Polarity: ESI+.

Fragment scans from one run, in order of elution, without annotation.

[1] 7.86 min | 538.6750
add_peak(89.0601, 3.0) | add_peak(124.0803, 3.3) | add_peak(166.0938, 3.2) | add_peak(177.1089, 3.2) | add_peak(188.1039, 4.6) | add_peak(221.1379, 4.0) | add_peak(232.1294, 3.9) | add_peak(265.1615, 3.0) | add_peak(536.3140, 3.1) | add_peak(538.6741, 100.0)

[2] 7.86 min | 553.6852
add_peak(133.0867, 5.9) | add_peak(146.0925, 5.1) | add_peak(188.0462, 5.4) | add_peak(199.1192, 5.1) | add_peak(210.1176, 4.7) | add_peak(255.1545, 4.6) | add_peak(377.2132, 5.0) | add_peak(396.3560, 7.7) | add_peak(462.2550, 4.7) | add_peak(553.6844, 100.0)

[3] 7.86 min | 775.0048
add_peak(133.0865, 5.5) | add_peak(177.1151, 9.0) | add_peak(221.1331, 4.0) | add_peak(287.1818, 4.6) | add_peak(424.3289, 3.1) | add_peak(771.4856, 3.5) | add_peak(772.0200, 11.6) | add_peak(772.5308, 15.3) | add_peak(773.0448, 4.7) | add_peak(775.0098, 100.0)

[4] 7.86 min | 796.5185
add_peak(80.0536, 3.7) | add_peak(144.0686, 4.3) | add_peak(155.0979, 4.4) | add_peak(336.7284, 3.7) | add_peak(792.5500, 36.2) | add_peak(793.5597, 20.5) | add_peak(794.0450, 8.5) | add_peak(794.1237, 3.6) | add_peak(794.5366, 14.8) | add_peak(796.5168, 100.0)

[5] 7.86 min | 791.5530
add_peak(81.0742, 2.2) | add_peak(295.0580, 2.2) | add_peak(342.3333, 2.1) | add_peak(543.3957, 3.1) | add_peak(604.5328, 2.1) | add_peak(742.4153, 2.2) | add_peak(752.4910, 2.1) | add_peak(752.9998, 2.1) | add_peak(789.5071, 3.4) | add_peak(791.5474, 100.0)

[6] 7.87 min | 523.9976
add_peak(206.0787, 7.8) | add_peak(250.8052, 8.2) | add_peak(254.1474, 5.9) | add_peak(371.1115, 5.7) | add_peak(375.1972, 5.7) | add_peak(377.2286, 6.1) | add_peak(380.7819, 5.7) | add_peak(384.9976, 5.9) | add_peak(505.7404, 7.0) | add_peak(523.9964, 100.0)

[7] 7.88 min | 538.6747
add_peak(89.0603, 3.6) | add_peak(102.0681, 4.8) | add_peak(133.0905, 6.4) | add_peak(144.0756, 6.4) | add_peak(232.1285, 7.9) | add_peak(282.2795, 3.5) | add_peak(483.1835, 4.0) | add_peak(530.5645, 3.4) | add_peak(536.4970, 3.8) | add_peak(538.6747, 100.0)

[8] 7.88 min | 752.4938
add_peak(89.0614, 3.5) | add_peak(265.1624, 1.9) | add_peak(341.3505, 2.5) | add_peak(391.3094, 2.6) | add_peak(748.5248, 13.5) | add_peak(749.0308, 2.0) | add_peak(749.5287, 9.8) | add_peak(750.0129, 10.1) | add_peak(750.5144, 8.9) | add_peak(752.4916, 100.0)

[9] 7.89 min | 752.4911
add_peak(89.0588, 1.9) | add_peak(133.0845, 3.2) | add_peak(177.1145, 2.5) | add_peak(221.1330, 1.7) | add_peak(741.5017, 1.8) | add_peak(748.5345, 8.6) | add_peak(749.5287, 5.3) | add_peak(750.0113, 10.4) | add_peak(750.5167, 6.6) | add_peak(752.4888, 100.0)

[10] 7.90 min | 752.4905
add_peak(192.0095, 1.9) | add_peak(265.1776, 2.4) | add_peak(419.2509, 1.9) | add_peak(421.2455, 1.9) | add_peak(464.2489, 1.9) | add_peak(748.5277, 12.8) | add_peak(749.5326, 5.3) | add_peak(750.0031, 4.6) | add_peak(750.5120, 3.4) | add_peak(752.4887, 100.0)

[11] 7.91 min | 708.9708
add_peak(133.0840, 7.8) | add_peak(243.1538, 2.6) | add_peak(341.3417, 3.0) | add_peak(697.4793, 3.3) | add_peak(697.9763, 4.4) | add_peak(705.5016, 7.7) | add_peak(705.9868, 9.0) | add_peak(706.4945, 8.3) | add_peak(706.9969, 2.8) | add_peak(708.9681, 100.0)

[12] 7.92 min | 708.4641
add_peak(89.0610, 1.7) | add_peak(107.0681, 1.4) | add_peak(133.0854, 1.5) | add_peak(177.1118, 3.7) | add_peak(199.1266, 2.3) | add_peak(704.5015, 5.2) | add_peak(705.5018, 5.5) | add_peak(705.9825, 8.5) | add_peak(706.4905, 6.8) | add_peak(708.4633, 100.0)
